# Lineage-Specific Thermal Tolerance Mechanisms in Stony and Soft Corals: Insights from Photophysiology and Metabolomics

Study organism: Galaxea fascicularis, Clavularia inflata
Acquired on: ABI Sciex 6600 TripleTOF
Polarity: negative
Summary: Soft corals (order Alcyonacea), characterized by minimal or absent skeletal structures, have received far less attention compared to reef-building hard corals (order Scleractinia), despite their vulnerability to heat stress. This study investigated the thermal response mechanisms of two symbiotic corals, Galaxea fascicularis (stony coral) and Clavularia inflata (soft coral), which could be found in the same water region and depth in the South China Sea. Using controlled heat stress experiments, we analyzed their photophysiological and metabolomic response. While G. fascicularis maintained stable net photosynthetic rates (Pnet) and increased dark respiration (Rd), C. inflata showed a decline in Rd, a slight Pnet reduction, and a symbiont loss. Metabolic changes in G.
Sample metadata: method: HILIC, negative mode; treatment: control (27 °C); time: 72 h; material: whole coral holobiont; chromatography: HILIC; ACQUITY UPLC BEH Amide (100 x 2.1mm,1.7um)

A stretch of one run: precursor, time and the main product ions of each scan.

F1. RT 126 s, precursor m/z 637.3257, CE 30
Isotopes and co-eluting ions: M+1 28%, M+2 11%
464.311 : 999
555.280 : 27

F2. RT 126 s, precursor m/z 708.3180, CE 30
535.307 : 999
681.585 : 677
464.310 : 558
579.233 : 416
464.295 : 186
157.988 : 54

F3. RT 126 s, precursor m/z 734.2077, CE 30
734.216 : 999
301.217 : 233
371.093 : 172

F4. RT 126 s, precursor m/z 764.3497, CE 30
591.336 : 999
690.503 : 883
682.524 : 325
478.328 : 272
675.485 : 194
559.314 : 177
514.318 : 169
156.059 : 93
304.233 : 43

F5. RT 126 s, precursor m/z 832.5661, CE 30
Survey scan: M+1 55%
832.568 : 999
800.553 : 131
758.564 : 73
758.624 : 42
758.596 : 39
744.509 : 39
780.587 : 34
782.596 : 31
770.588 : 31
659.508 : 25
711.529 : 23
577.228 : 21
363.252 : 21
744.443 : 18
657.474 : 11
750.543 : 9
293.175 : 8
180.041 : 6

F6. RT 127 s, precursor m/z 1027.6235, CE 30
232.025 : 999
967.636 : 816
172.005 : 688
94.980 : 511
833.564 : 505

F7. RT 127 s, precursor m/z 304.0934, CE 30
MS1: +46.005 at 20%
229.027 : 999
287.063 : 626
197.029 : 519
169.048 : 481
258.051 : 424
276.102 : 351
61.991 : 312
215.043 : 310
214.062 : 309
259.059 : 255
241.023 : 246
174.039 : 209
59.017 : 203
304.092 : 184
187.050 : 145
94.982 : 103
65.999 : 86
242.040 : 82
87.011 : 49

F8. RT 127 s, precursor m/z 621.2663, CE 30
577.242 : 999
594.373 : 331
513.251 : 66
327.234 : 35
562.343 : 32
547.346 : 32
328.237 : 31
544.342 : 23
486.219 : 21

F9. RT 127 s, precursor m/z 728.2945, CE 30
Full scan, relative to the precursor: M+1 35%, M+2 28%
555.283 : 999

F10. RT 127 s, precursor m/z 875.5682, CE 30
750.549 : 999
193.023 : 109
723.546 : 84
303.222 : 82
166.017 : 71
848.485 : 68
790.567 : 44
703.176 : 42
171.996 : 21

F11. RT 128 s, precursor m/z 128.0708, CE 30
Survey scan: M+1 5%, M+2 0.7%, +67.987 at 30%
76.970 : 999

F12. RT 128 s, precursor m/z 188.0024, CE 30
46.995 : 999
45.036 : 978
42.000 : 944
79.959 : 652
71.011 : 409

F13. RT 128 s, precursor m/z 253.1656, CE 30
61.988 : 999
79.959 : 303
174.939 : 224
94.980 : 165
59.012 : 97

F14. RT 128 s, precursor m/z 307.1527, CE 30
121.027 : 999
253.173 : 867
83.051 : 828
147.117 : 661
61.989 : 500
166.015 : 468

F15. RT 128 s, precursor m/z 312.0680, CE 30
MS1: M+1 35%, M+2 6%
197.067 : 999
96.960 : 788
111.999 : 565
122.980 : 395
112.044 : 377
129.074 : 303
95.059 : 173
57.976 : 135

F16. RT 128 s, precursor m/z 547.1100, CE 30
462.305 : 999
346.090 : 864
148.006 : 707
503.254 : 695
57.977 : 501
193.039 : 430
332.085 : 423
112.037 : 328
159.058 : 293

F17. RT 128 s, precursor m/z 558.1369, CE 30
156.064 : 999
185.048 : 967
457.308 : 855
367.112 : 851
193.026 : 741
210.038 : 580
265.066 : 578
224.094 : 532
385.125 : 523
59.014 : 273
226.069 : 200
345.018 : 165

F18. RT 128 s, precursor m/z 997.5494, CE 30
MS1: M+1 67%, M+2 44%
997.553 : 999
937.525 : 31
748.544 : 22
994.356 : 17
748.505 : 7
635.368 : 7

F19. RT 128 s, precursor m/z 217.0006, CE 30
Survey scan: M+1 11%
59.015 : 999
156.984 : 134
61.990 : 84
157.132 : 80
77.042 : 56
137.024 : 25

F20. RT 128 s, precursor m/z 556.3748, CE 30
455.295 : 999
225.010 : 284
497.309 : 181

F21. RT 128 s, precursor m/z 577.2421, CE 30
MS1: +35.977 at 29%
462.293 : 999
550.309 : 733
577.239 : 712
556.275 : 680
513.242 : 381
156.063 : 180
299.051 : 180
490.290 : 142
339.065 : 133
241.089 : 124
390.184 : 95
305.176 : 84
486.213 : 71
393.236 : 32
305.085 : 28

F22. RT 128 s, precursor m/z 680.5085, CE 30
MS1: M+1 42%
653.500 : 999
680.510 : 597

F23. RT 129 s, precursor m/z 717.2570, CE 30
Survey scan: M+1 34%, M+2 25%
717.254 : 999
653.510 : 586
680.508 : 419
94.980 : 362
577.228 : 358
653.487 : 293
577.253 : 275
653.532 : 205
680.525 : 60
621.267 : 57
61.989 : 36
79.957 : 31

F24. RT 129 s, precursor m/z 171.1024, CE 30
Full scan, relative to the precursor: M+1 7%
99.083 : 999

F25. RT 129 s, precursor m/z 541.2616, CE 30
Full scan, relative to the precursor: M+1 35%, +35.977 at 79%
305.177 : 999
253.090 : 898
287.159 : 252
193.028 : 186
541.255 : 173
161.043 : 151
388.137 : 146
478.289 : 130
119.034 : 65
111.046 : 63
75.009 : 58
305.151 : 52
243.178 : 46
151.114 : 37
243.161 : 23

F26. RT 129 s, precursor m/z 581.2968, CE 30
581.299 : 999
554.269 : 74

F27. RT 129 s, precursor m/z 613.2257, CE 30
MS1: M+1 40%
555.261 : 999
581.185 : 487
537.216 : 468
568.152 : 433
595.169 : 296
537.240 : 281
193.030 : 56

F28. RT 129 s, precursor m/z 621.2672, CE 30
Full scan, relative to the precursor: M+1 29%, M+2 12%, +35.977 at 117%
577.243 : 999
594.373 : 179
513.244 : 85
594.351 : 58
547.336 : 38
486.221 : 28
544.343 : 24
328.230 : 23

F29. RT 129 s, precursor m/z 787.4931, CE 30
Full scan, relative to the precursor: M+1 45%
787.500 : 999
614.465 : 20
303.221 : 14
193.030 : 14
227.205 : 12
724.528 : 11
613.224 : 10
577.245 : 10
464.304 : 9

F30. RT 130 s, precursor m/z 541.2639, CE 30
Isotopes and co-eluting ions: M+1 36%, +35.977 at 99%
305.174 : 999
253.092 : 747
287.165 : 276
541.265 : 81
75.007 : 50
71.011 : 49
305.221 : 41
111.045 : 37
61.984 : 37
89.028 : 33
101.025 : 23

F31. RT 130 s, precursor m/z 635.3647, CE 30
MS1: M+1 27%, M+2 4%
608.355 : 999
635.364 : 916
555.288 : 134
558.312 : 58
576.339 : 57
283.257 : 50
462.290 : 42
608.460 : 21

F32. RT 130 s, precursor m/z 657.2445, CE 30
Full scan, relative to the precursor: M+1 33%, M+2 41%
577.241 : 999

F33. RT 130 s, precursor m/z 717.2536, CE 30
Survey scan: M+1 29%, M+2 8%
717.255 : 999
577.246 : 510
94.978 : 385
657.497 : 383
577.216 : 110
657.517 : 103
657.472 : 88
487.276 : 76
657.449 : 59
94.985 : 56
577.273 : 55
715.253 : 31
173.001 : 30

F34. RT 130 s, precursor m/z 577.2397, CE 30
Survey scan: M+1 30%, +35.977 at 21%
577.244 : 999
513.243 : 196
462.293 : 150
550.322 : 125
486.214 : 107
299.043 : 67
550.292 : 64
478.297 : 57
486.250 : 42
514.285 : 27
346.092 : 26
462.314 : 25
175.028 : 22
281.172 : 20
339.039 : 17
562.224 : 17
166.010 : 15
452.256 : 15
253.090 : 11
243.178 : 11
532.286 : 11
485.204 : 10
339.070 : 9
390.192 : 7
193.031 : 7
562.206 : 6
533.266 : 5
125.027 : 5

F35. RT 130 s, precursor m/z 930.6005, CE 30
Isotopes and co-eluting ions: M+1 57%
856.570 : 999
930.603 : 242
327.228 : 127
811.515 : 80
750.542 : 29

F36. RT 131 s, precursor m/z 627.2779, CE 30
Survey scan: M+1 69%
627.280 : 999
305.169 : 28
84.009 : 22

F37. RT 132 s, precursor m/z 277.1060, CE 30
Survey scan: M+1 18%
59.017 : 999

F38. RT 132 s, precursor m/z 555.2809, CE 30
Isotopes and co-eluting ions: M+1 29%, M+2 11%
555.283 : 999
225.006 : 6

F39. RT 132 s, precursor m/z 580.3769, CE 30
555.284 : 999
521.318 : 240
479.295 : 214
303.227 : 118
59.012 : 55
157.049 : 52
479.320 : 49
506.205 : 34

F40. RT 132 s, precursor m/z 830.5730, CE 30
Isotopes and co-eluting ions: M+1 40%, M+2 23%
780.582 : 999
750.551 : 697
830.576 : 467
756.592 : 427
768.590 : 153
303.228 : 151
753.561 : 140
709.524 : 91
748.526 : 72
61.990 : 53
464.317 : 51
331.263 : 48
710.517 : 42
304.242 : 39
306.242 : 34
755.570 : 32
754.595 : 29
750.585 : 29
709.492 : 28
812.583 : 22
778.584 : 22
